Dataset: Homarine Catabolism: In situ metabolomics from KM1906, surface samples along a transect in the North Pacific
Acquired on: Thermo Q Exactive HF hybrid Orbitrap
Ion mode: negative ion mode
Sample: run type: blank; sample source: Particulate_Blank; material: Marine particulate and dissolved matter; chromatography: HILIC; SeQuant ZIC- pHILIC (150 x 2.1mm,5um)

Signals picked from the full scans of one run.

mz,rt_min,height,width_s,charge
80.964,6.60,7.0e5,19,-
61.987,6.61,3.2e6,7,-
214.081,6.66,3.4e5,11,-
87.044,6.67,3.4e5,183,-
95.979,6.69,1.1e6,18,-
74.993,6.69,8.2e5,10,-
95.979,6.76,1.1e6,4,-
61.987,6.78,3.6e6,9,-
106.040,6.80,1.7e6,8,-
83.024,6.80,7.0e5,5,-
109.040,6.80,4.4e5,5,-
61.987,6.89,3.6e6,8,-
106.040,6.90,1.8e6,5,1
96.976,6.93,7.3e5,21,-
107.035,6.96,4.8e5,14,-
132.056,6.96,3.5e5,12,-
95.979,6.98,1.0e6,23,-
135.944,7.01,1.1e6,13,-
126.997,7.04,3.2e6,27,-
96.976,7.11,6.4e5,6,-
135.944,7.20,1.1e6,23,-
106.040,7.22,1.4e6,5,-
128.034,7.22,4.3e5,26,-
107.035,7.22,3.6e5,4,-
109.040,7.22,3.6e5,5,-
172.957,7.30,4.1e6,99,-
61.987,7.30,3.4e6,16,-
76.969,7.30,3.2e6,478,-
90.970,7.30,5.0e5,43,-
61.017,7.30,4.1e5,15,-
95.979,7.31,9.9e5,10,-
232.924,7.33,6.7e5,94,-
173.957,7.33,4.7e5,78,-
174.954,7.33,3.4e5,58,-
194.905,7.37,3.9e5,99,-
154.946,7.39,1.9e6,89,-
95.979,7.39,9.8e5,7,-
96.976,7.42,7.2e5,37,-
80.916,7.43,7.4e5,4,-
106.040,7.46,9.7e5,8,1
140.918,7.73,7.7e5,12,-
330.862,7.74,9.0e5,39,-
80.964,7.74,7.4e5,16,-
306.678,7.74,4.5e5,24,-
304.680,7.76,6.1e5,26,-
80.916,7.77,1.0e7,32,-
78.918,7.77,8.5e6,31,-
142.916,7.77,9.4e5,30,-
106.040,7.79,2.4e6,4,1
254.882,7.79,2.0e6,39,-
252.884,7.79,2.0e6,37,-
95.979,7.79,9.5e5,25,-
140.918,7.79,7.9e5,11,-
83.024,7.79,6.2e5,10,-
109.040,7.79,4.7e5,8,-
91.029,7.79,3.6e5,4,-
302.683,7.81,4.1e5,26,-
332.859,7.82,8.8e5,38,-
106.040,7.85,1.8e6,7,-
90.970,7.85,6.6e5,28,-
107.035,7.85,6.5e5,5,-
96.976,7.87,5.9e5,8,-
74.993,7.91,1.9e6,44,-
80.964,7.91,5.3e5,68,-
96.976,8.02,7.0e5,13,-
214.080,8.02,3.3e5,32,-
61.987,8.05,2.6e6,15,-
74.993,8.05,2.1e6,15,-
95.979,8.07,1.0e6,60,-
90.970,8.17,7.6e5,19,-
61.987,8.28,2.8e6,37,-
96.976,8.28,7.0e5,11,-
116.927,8.33,4.8e5,40,-
172.957,8.34,4.7e6,28,-
96.976,8.34,7.0e5,6,-
173.957,8.36,4.6e5,28,1
194.905,8.37,5.1e5,35,-
174.954,8.39,3.6e5,26,-
154.946,8.40,2.0e6,28,-
153.039,8.42,1.6e6,17,1
96.976,8.48,6.7e5,14,-
90.970,8.54,9.0e5,53,-
109.040,8.54,3.5e5,8,-
106.040,8.55,1.5e6,8,-
74.993,8.58,2.3e6,29,-
61.017,8.68,4.1e5,5,-
92.927,8.77,5.5e5,10,-
187.097,8.85,4.4e5,52,-
155.910,8.88,1.7e6,6,-
92.927,8.88,7.6e5,21,-
106.040,8.91,2.0e6,4,1
107.035,8.91,5.6e5,5,-
94.924,8.91,5.4e5,18,-
109.040,8.91,3.8e5,7,-
98.966,8.92,7.1e5,13,-
129.892,8.92,6.9e5,6,-
288.909,8.92,5.6e5,41,-
208.934,8.95,5.3e6,38,-
286.912,8.95,1.3e6,40,-
92.959,8.95,5.7e5,26,-
232.901,8.95,3.6e5,12,-
128.891,8.97,7.1e6,12,1
96.969,8.97,1.6e6,23,-
230.904,8.97,7.2e5,11,-
312.909,8.97,4.4e5,13,1
159.905,8.97,4.3e5,15,1
330.919,8.97,3.7e5,13,1
130.888,8.98,8.0e6,12,1
134.883,8.98,5.9e5,12,1
155.910,9.00,2.1e6,10,1
134.894,9.00,1.0e6,26,-
110.925,9.00,6.0e5,16,1
94.924,9.00,5.2e5,10,-
132.867,9.00,3.4e5,29,-
98.966,9.01,6.3e5,6,-
136.891,9.01,3.4e5,28,-
209.934,9.03,5.4e5,36,-
210.931,9.04,2.1e6,37,-
170.832,9.12,1.0e6,41,-
172.829,9.12,5.8e5,41,1
168.835,9.14,6.6e5,41,-
61.987,9.18,1.9e6,5,-
90.970,9.21,1.1e6,6,-
154.946,9.21,9.4e5,5,-
76.990,9.24,4.8e5,16,-
75.993,9.24,4.2e5,18,-
61.987,9.29,2.2e6,7,-
96.976,9.32,5.9e5,42,-
132.983,9.33,6.3e5,19,-
61.987,9.38,2.3e6,4,-
116.927,9.38,4.9e5,16,-
75.993,9.41,4.2e5,6,-
90.970,9.44,1.3e6,18,-
132.983,9.44,7.7e5,6,-
61.017,9.47,3.7e5,12,-
96.976,9.50,6.3e5,13,-
80.964,9.55,7.9e5,31,-
61.987,9.59,2.5e6,122,-
106.040,9.59,2.2e6,5,-
96.976,9.59,6.7e5,6,-
109.040,9.59,5.2e5,6,-
145.051,9.59,3.7e5,10,-
75.993,9.63,5.5e5,17,-
107.035,9.67,7.3e5,5,-
132.056,9.67,4.8e5,11,-
91.029,9.67,3.8e5,6,-
95.979,9.70,1.0e6,59,-
83.024,9.72,6.5e5,5,-
96.976,9.78,7.3e5,13,-
131.035,9.79,3.4e5,10,-
116.927,9.81,5.4e5,28,-
134.960,9.82,6.8e5,56,-
106.040,9.85,2.9e6,4,1
107.035,9.85,1.0e6,4,-
109.040,9.85,7.6e5,4,-
132.056,9.85,6.4e5,4,-
145.051,9.85,4.7e5,7,-
76.990,9.87,6.3e5,37,-
96.976,9.94,6.1e5,9,-
116.927,9.96,4.9e5,6,-
83.024,9.98,7.7e5,8,-
80.964,9.98,4.2e5,21,-
95.979,9.99,9.6e5,14,-
91.029,10.02,3.6e5,8,-
106.040,10.04,2.5e6,8,-
109.040,10.04,7.0e5,7,-
76.990,10.04,6.3e5,10,-
132.056,10.04,4.4e5,7,-
61.017,10.04,4.0e5,10,-
107.035,10.05,8.2e5,7,-
134.960,10.08,5.7e5,15,-
96.976,10.10,6.6e5,6,-
116.927,10.11,4.8e5,32,-
95.979,10.14,9.6e5,13,-
128.031,10.14,8.6e5,19,-
96.976,10.22,6.2e5,11,-
107.035,10.33,4.5e5,11,-
96.976,10.34,6.4e5,4,-
214.080,10.36,3.3e5,57,-
75.993,10.37,6.6e5,21,-
96.976,10.40,6.1e5,4,-
106.040,10.43,2.0e6,8,-
132.056,10.43,4.7e5,13,-
83.024,10.46,3.7e5,18,-
96.976,10.49,7.0e5,5,-
96.976,10.55,6.5e5,4,-
106.040,10.57,2.2e6,15,-
109.040,10.57,5.2e5,23,-
96.976,10.63,6.0e5,7,-
75.993,10.64,7.7e5,16,-
91.029,10.64,3.7e5,28,-
115.003,10.64,3.3e5,35,-
76.990,10.67,8.4e5,44,-
134.960,10.70,7.1e5,30,-
61.017,10.72,3.7e5,14,-
155.058,10.76,4.2e5,25,-
76.990,10.81,8.7e5,5,-
75.993,10.81,6.9e5,7,-
91.058,10.84,3.6e5,16,-
232.924,10.96,9.2e5,30,-
96.976,10.98,9.3e5,18,-
95.975,10.98,3.5e5,114,-
134.960,10.99,8.8e5,13,-
76.969,11.01,3.7e6,285,-
154.946,11.01,3.0e6,37,-
106.040,11.01,1.9e6,5,-
95.979,11.01,1.2e6,75,-
75.993,11.01,7.7e5,11,-
173.957,11.01,7.4e5,32,-
107.035,11.01,6.1e5,6,-
83.024,11.01,5.8e5,9,-
109.040,11.01,5.3e5,9,-
155.946,11.01,3.4e5,36,-
172.957,11.02,6.7e6,124,-
194.905,11.02,6.7e5,145,-
174.954,11.02,4.8e5,38,-
132.056,11.02,3.5e5,10,-
134.960,11.08,8.7e5,54,-
75.993,11.08,7.9e5,5,-
106.040,11.16,1.3e6,4,-
96.976,11.16,8.7e5,21,-
107.035,11.17,4.6e5,4,-
165.019,11.19,8.5e5,37,-
121.028,11.20,3.9e5,42,-
75.993,11.27,8.3e5,22,-
106.040,11.27,6.4e5,5,-
96.976,11.36,6.8e5,5,-
80.964,11.48,5.2e5,26,-
75.993,11.55,8.8e5,5,-
95.979,11.57,8.3e5,5,-
351.041,11.58,1.0e6,35,-
96.976,11.58,6.4e5,17,-
76.990,11.60,1.1e6,46,-
107.035,11.61,9.6e5,13,-
132.056,11.61,6.5e5,14,-
352.146,11.63,4.7e5,15,-
353.149,11.64,3.7e6,15,-
106.040,11.69,2.9e6,13,1
83.024,11.69,8.3e5,5,-
109.040,11.69,8.1e5,5,-
91.029,11.69,4.6e5,13,-
145.051,11.69,4.4e5,5,-
96.976,11.73,6.2e5,11,-
75.993,11.93,1.0e6,16,-
76.990,11.95,1.2e6,25,-
95.979,11.95,8.5e5,54,-
134.960,11.95,7.3e5,10,-
133.984,11.98,5.7e5,45,-
96.976,11.98,5.4e5,10,-
75.993,11.99,1.0e6,8,-
61.017,12.02,3.8e5,15,-
61.987,12.04,1.4e6,10,-
96.976,12.05,5.2e5,4,-
133.984,12.16,5.6e5,10,-
96.976,12.16,5.2e5,6,-
134.960,12.20,7.2e5,15,-
80.964,12.20,6.3e5,53,-
107.035,12.22,1.2e6,5,-
109.040,12.22,7.5e5,5,-
83.024,12.22,5.4e5,5,-
145.051,12.22,4.6e5,5,-
106.040,12.23,3.5e6,5,1
132.056,12.23,7.6e5,7,1
91.029,12.23,5.4e5,5,-
120.056,12.23,4.2e5,5,-
130.040,12.23,3.9e5,5,-
131.035,12.23,3.8e5,4,-
148.051,12.23,3.7e5,4,-
105.045,12.23,3.3e5,5,-
171.067,12.23,3.2e5,5,-
75.993,12.37,1.1e6,22,-
134.960,12.37,7.5e5,45,-
96.976,12.40,5.4e5,19,-
121.043,12.43,3.6e6,16,1
213.074,12.45,3.3e5,15,-
106.040,12.46,2.1e6,8,-
107.035,12.46,7.1e5,8,-
132.056,12.46,4.5e5,9,-
91.029,12.46,3.8e5,8,-
353.149,12.48,3.2e6,15,-
61.987,12.48,1.5e6,13,-
134.981,12.48,7.2e5,77,-
352.146,12.48,4.6e5,13,-
117.018,12.48,3.3e5,18,-
61.987,12.57,1.5e6,12,-
171.015,12.58,3.4e5,20,-
76.990,12.64,1.3e6,44,-
75.993,12.64,1.2e6,13,-
134.981,12.66,7.0e5,6,-
133.984,12.67,6.9e5,53,-
61.017,12.73,4.0e5,5,-
95.979,12.84,7.7e5,34,-
61.987,12.90,1.5e6,8,-
61.017,12.91,3.2e5,10,-
165.019,12.94,9.2e5,17,1
206.952,12.96,3.4e5,151,-
106.040,12.98,2.5e6,23,1
107.035,12.98,9.2e5,13,-
134.981,12.98,7.4e5,33,-
109.040,12.98,7.3e5,24,-
91.029,12.98,4.3e5,14,-
145.051,12.98,3.6e5,21,-
61.987,13.02,1.3e6,7,-
133.984,13.11,6.0e5,9,1
61.987,13.14,1.2e6,6,-
76.990,13.16,1.4e6,71,-
61.987,13.29,1.2e6,7,-
75.993,13.31,1.2e6,33,-
106.040,13.32,1.6e6,4,-
134.981,13.32,6.9e5,9,-
107.035,13.34,5.7e5,8,-
132.056,13.34,3.4e5,8,-
96.976,13.38,4.7e5,6,-
134.981,13.49,8.2e5,9,-
61.017,13.50,4.8e5,12,-
96.976,13.52,4.7e5,16,-
106.040,13.53,2.3e6,10,-
145.051,13.53,3.4e5,10,-
75.993,13.55,1.2e6,7,-
61.987,13.55,1.2e6,5,-
91.029,13.55,3.8e5,10,-
80.964,13.58,4.7e5,44,-
61.987,13.59,1.2e6,14,-
135.944,13.59,8.0e5,95,-
109.040,13.59,7.0e5,10,-
132.056,13.59,5.0e5,10,-
95.979,13.61,6.7e5,86,-
190.974,13.61,6.7e5,163,-
107.035,13.67,7.4e5,5,-
134.960,13.67,7.3e5,49,-
83.024,13.67,5.1e5,5,-
200.986,13.70,4.2e5,40,-
134.981,13.73,7.3e5,12,-
96.976,13.75,4.7e5,5,-
75.993,13.78,1.2e6,14,-
107.035,13.85,5.6e5,5,-
96.976,13.90,4.4e5,22,-
96.959,13.91,3.5e5,12,-
75.993,13.94,1.2e6,31,-
61.987,13.94,1.1e6,14,-
107.035,13.94,7.0e5,6,-
134.960,13.94,6.6e5,41,-
145.051,13.94,3.4e5,4,-
61.017,13.97,3.9e5,7,-
133.984,13.99,6.9e5,80,-
76.990,14.12,1.3e6,14,-
61.987,14.15,1.1e6,5,-
194.931,14.20,4.5e5,7,-
76.990,14.23,1.2e6,12,-
61.987,14.24,1.3e6,13,-
96.976,14.24,5.8e5,46,-
140.976,14.27,4.8e6,11,-
95.983,14.27,2.7e6,11,-
174.937,14.29,2.4e6,13,-
152.917,14.29,1.3e6,21,-
79.956,14.29,7.9e5,14,-
270.926,14.29,4.2e5,17,-
96.959,14.30,1.0e8,17,1
194.927,14.30,7.2e6,7,1
118.941,14.30,1.0e6,15,-
136.939,14.32,6.9e6,20,1
106.040,14.32,3.2e6,4,1
216.897,14.32,1.7e6,15,1
107.035,14.32,1.3e6,5,-
83.024,14.32,8.9e5,7,-
109.040,14.32,7.6e5,6,-
314.864,14.32,7.4e5,12,1
145.051,14.32,5.0e5,5,-
91.029,14.32,5.0e5,8,-
232.874,14.32,3.5e5,13,-
252.915,14.33,1.5e6,16,-
97.958,14.33,9.0e5,17,-
132.056,14.33,6.9e5,5,-
131.035,14.33,4.3e5,10,-
130.040,14.33,3.9e5,9,-
171.067,14.33,3.6e5,7,-
120.056,14.33,3.5e5,8,-
157.051,14.33,3.4e5,8,-
121.051,14.33,3.4e5,7,-
176.932,14.35,3.8e5,19,-
256.877,14.37,3.2e5,18,-
214.917,14.41,3.3e5,22,-
76.990,14.46,1.2e6,6,-
75.993,14.46,1.0e6,4,-
194.930,14.50,5.2e5,10,-
61.987,14.55,1.0e6,8,-
75.993,14.69,1.2e6,20,-
134.981,14.69,7.5e5,53,-
61.987,14.72,8.9e5,8,-
133.984,14.76,7.0e5,22,-
106.040,14.79,2.7e6,9,-
107.035,14.81,1.1e6,9,-
145.051,14.81,3.9e5,5,-
61.987,14.94,9.6e5,5,-
109.040,14.96,9.1e5,8,-
83.024,14.96,7.6e5,8,-
68.013,14.96,3.3e5,6,-
96.959,14.99,5.2e5,7,-
133.984,15.01,7.1e5,14,-
61.987,15.05,9.3e5,5,-
